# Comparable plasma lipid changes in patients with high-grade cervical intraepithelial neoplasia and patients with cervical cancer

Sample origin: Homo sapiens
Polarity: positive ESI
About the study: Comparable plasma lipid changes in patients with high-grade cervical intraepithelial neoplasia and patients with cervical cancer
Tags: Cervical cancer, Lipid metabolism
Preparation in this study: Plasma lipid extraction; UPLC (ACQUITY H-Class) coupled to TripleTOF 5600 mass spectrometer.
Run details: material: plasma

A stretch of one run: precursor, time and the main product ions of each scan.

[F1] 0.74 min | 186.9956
M/Z;rel_int
88.0204;6
104.9930;59
104.9988;30
105.0292;8
169.9632;5
186.9955;100
186.9994;51

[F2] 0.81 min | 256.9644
M/Z;rel_int
59.0643;4
98.9698;9
196.9219;14
240.1503;14
256.9634;100

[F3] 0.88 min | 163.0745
M/Z;rel_int
55.0592;5
77.0368;10
77.0455;10
89.0600;10
101.0977;10
102.9673;30
105.0248;10
105.0321;35
105.0350;40
105.0393;20
107.0676;25
163.0737;100
163.0773;65

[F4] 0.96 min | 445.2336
M/Z;rel_int
59.0620;47
429.0822;16
445.2376;100

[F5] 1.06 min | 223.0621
M/Z;rel_int
149.0262;21
177.0518;7
207.0309;100
207.0390;29
223.0606;61
223.0649;86

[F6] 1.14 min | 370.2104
M/Z;rel_int
59.0620;19
312.1418;9
312.1543;14
312.1617;19
312.1667;29
352.2153;9
370.2052;71
370.2134;100

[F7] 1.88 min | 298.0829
M/Z;rel_int
248.2390;39
248.2480;80
256.9446;39
256.9605;100
256.9650;80
256.9718;61
266.2473;80
266.2519;100
282.0458;61
298.0824;61

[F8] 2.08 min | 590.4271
M/Z;rel_int
59.0609;4
573.4067;11
590.4204;100
590.4273;67

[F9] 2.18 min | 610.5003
M/Z;rel_int
355.0660;47
355.0820;34
575.4556;34
575.4725;66
593.4628;66
593.4731;100
593.4835;73
610.4936;47
610.5006;53

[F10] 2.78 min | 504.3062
M/Z;rel_int
62.0592;4
118.1272;4
363.2884;8
367.2877;4
486.2994;8
504.3005;100
504.3069;69

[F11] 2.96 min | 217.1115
M/Z;rel_int
98.9768;16
111.1155;10
155.0699;10
158.0044;37
158.0079;47
158.0132;100
158.0168;63
217.1126;26

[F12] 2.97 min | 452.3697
M/Z;rel_int
59.0729;6
88.1134;6
143.1387;6
177.1048;6
229.1606;6
239.1442;12
301.2213;6
308.2083;6
315.3006;6
350.1454;6
351.9032;6
379.1901;6
390.8979;6
392.1559;6
394.2516;6
417.3316;6
435.3629;12
452.3710;100

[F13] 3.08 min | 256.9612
M/Z;rel_int
89.0389;5
173.1277;10
196.9215;10
240.1366;10
240.1520;10
256.9629;100

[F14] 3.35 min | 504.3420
M/Z;rel_int
62.0647;4
104.1046;4
114.1111;4
338.9128;4
403.2195;4
413.1762;4
417.2817;4
424.3450;4
435.2470;4
441.4056;4
442.8762;4
444.3463;4
445.2313;4
482.3704;9
504.3431;100
504.3495;68

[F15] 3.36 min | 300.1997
M/Z;rel_int
89.0668;10
133.0845;15
177.1082;10
195.1313;10
283.1599;15
283.1670;55
283.1741;100
283.1812;45
283.2193;10
300.1988;50

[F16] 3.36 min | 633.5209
M/Z;rel_int
59.0621;15
482.3483;10
631.5516;10
633.5202;100

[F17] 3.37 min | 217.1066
M/Z;rel_int
98.9823;8
111.1168;8
129.1259;8
155.0714;8
158.0058;15
158.0111;46
158.0146;23
175.9893;8
199.1024;8
199.1682;12
217.1037;100
217.1079;77

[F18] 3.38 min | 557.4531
M/Z;rel_int
548.9085;45
549.3952;22
557.4521;100
557.4587;100

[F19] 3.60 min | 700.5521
M/Z;rel_int
177.1158;3
683.4030;6
700.5477;100

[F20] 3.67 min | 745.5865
M/Z;rel_int
745.4429;12
745.5123;8
745.5471;52
745.5548;36
745.5625;100
745.5741;84
745.5818;56
745.5895;57
745.5972;63
745.6088;36
745.6165;24
745.7400;4
745.7863;4
745.8287;8
746.0062;4

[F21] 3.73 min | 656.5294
M/Z;rel_int
639.3242;6
639.4706;6
639.5278;6
656.5219;53
656.5328;100

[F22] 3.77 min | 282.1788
M/Z;rel_int
71.0850;20
83.0851;39
149.1282;39
151.0304;39
237.9481;39
247.2410;61
265.2412;39
265.2504;80
282.1815;100

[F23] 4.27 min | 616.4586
M/Z;rel_int
157.0801;5
599.5195;11
616.4504;61
616.4575;100

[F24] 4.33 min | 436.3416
M/Z;rel_int
113.1322;16
149.0247;10
261.1383;10
377.1262;10
391.2801;53
391.2913;26
419.3742;26
436.3356;100
436.3415;47
436.3474;63

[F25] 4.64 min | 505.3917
M/Z;rel_int
362.2267;10
488.3567;6
496.8706;19
496.8801;35
496.8895;22
496.9021;13
497.3841;6
505.3914;100

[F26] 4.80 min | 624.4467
M/Z;rel_int
165.0935;7
431.3737;14
431.3854;18
431.3972;18
431.4059;11
607.4052;11
607.4365;11
624.4393;75
624.4464;100

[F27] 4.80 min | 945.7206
M/Z;rel_int
577.3456;6
645.0526;6
861.7266;6
945.7094;100
945.7268;75

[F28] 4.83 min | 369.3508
M/Z;rel_int
59.0664;5
161.1309;10
369.3518;100

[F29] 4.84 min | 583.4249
M/Z;rel_int
59.0653;5
413.2595;3
473.3334;3
479.3094;3
521.1906;3
521.9489;3
523.2053;3
523.8875;3
525.3923;3
539.1052;3
539.7648;5
583.4246;100

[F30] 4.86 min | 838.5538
M/Z;rel_int
184.0783;2
776.8123;5
776.9698;5
802.5235;5
820.5227;7
820.5429;14
820.5672;7
820.5915;7
838.5538;100
838.5660;46

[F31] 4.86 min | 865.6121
M/Z;rel_int
369.8383;5
413.2681;5
803.9850;10
822.1140;5
822.1748;5
843.6882;5
865.5999;52
865.6124;100
865.6207;84

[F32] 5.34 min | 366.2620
M/Z;rel_int
88.0734;7
88.1105;71
88.1145;100
88.1171;52
88.1211;19
349.2988;7
349.3569;4
366.2599;69
366.2653;58

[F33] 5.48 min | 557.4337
M/Z;rel_int
557.3255;8
557.3622;4
557.3688;12
557.3922;12
557.4055;24
557.4222;56
557.4289;56
557.4355;64
557.4422;100
557.4522;60
557.4589;28
557.4756;12
557.8259;8
557.8994;8
557.9160;12
557.9227;16

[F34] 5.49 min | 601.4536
M/Z;rel_int
61.0625;5
601.4468;94
601.4607;100

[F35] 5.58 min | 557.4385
M/Z;rel_int
71.0897;6
88.1145;6
557.4415;100

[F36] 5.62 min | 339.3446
M/Z;rel_int
59.0621;11
256.9744;11
322.3207;11
339.3396;100
339.3448;83

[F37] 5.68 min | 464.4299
M/Z;rel_int
74.0967;16
89.0589;10
429.0818;10
429.1140;10
431.0831;21
447.1085;26
447.1234;26
447.3923;42
447.4013;69
447.4073;100
464.4336;74

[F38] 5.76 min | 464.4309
M/Z;rel_int
74.0966;13
74.1015;13
447.1055;17
447.1145;17
447.1205;25
447.3894;21
447.3983;58
447.4043;62
447.4103;62
464.4306;100
464.4367;54

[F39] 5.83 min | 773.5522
M/Z;rel_int
184.0686;15
756.5402;45
756.5558;23
773.5475;99
773.5632;100

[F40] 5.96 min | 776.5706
M/Z;rel_int
758.5276;10
758.5509;19
758.5859;19
758.5976;10
776.5685;100
776.5764;68

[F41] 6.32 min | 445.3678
M/Z;rel_int
59.0598;76
59.0652;100
73.0435;24
341.0150;49
428.3885;49
429.0672;49
445.3684;76

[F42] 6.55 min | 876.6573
M/Z;rel_int
859.5035;9
876.6542;73
876.6625;100

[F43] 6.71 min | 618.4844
M/Z;rel_int
392.9493;6
421.3081;6
450.8588;6
470.8766;6
512.7697;6
529.1872;6
530.2538;6
530.9437;6
531.0381;6
531.4811;6
556.1046;6
558.7532;6
558.9937;6
566.2156;6
616.5542;6
618.4818;100
618.4923;75

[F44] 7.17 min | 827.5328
M/Z;rel_int
804.5706;11
809.5478;11
809.6000;11
827.5236;88
827.5358;100

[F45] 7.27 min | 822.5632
M/Z;rel_int
184.0686;7
822.5599;100
822.5680;64

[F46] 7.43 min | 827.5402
M/Z;rel_int
364.1386;3
550.4669;10
550.5099;10
827.5290;100
827.5371;67
827.5493;63

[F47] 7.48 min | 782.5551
M/Z;rel_int
697.5226;20
720.5163;7
764.5522;7
782.5497;74
782.5576;100
782.5655;72

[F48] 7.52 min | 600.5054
M/Z;rel_int
102.1247;5
134.9392;5
436.3524;5
481.7957;5
496.8598;5
565.5369;5
583.4919;11
600.5046;78
600.5115;100

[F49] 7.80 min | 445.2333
M/Z;rel_int
59.0631;21
59.0675;14
341.0098;11
428.3884;7
429.0876;11
445.2281;61
445.2371;100

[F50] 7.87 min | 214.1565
M/Z;rel_int
70.0711;5
81.0739;5
84.0859;5
102.0974;5
127.0390;10
127.0613;5
127.0836;5
140.9945;5
155.0114;5
155.0765;5
164.1506;5
197.1276;10
214.1534;100

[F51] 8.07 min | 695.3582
M/Z;rel_int
59.0611;6
59.0665;13
531.9114;6
545.7349;6
591.9626;6
695.3544;100
695.3619;86
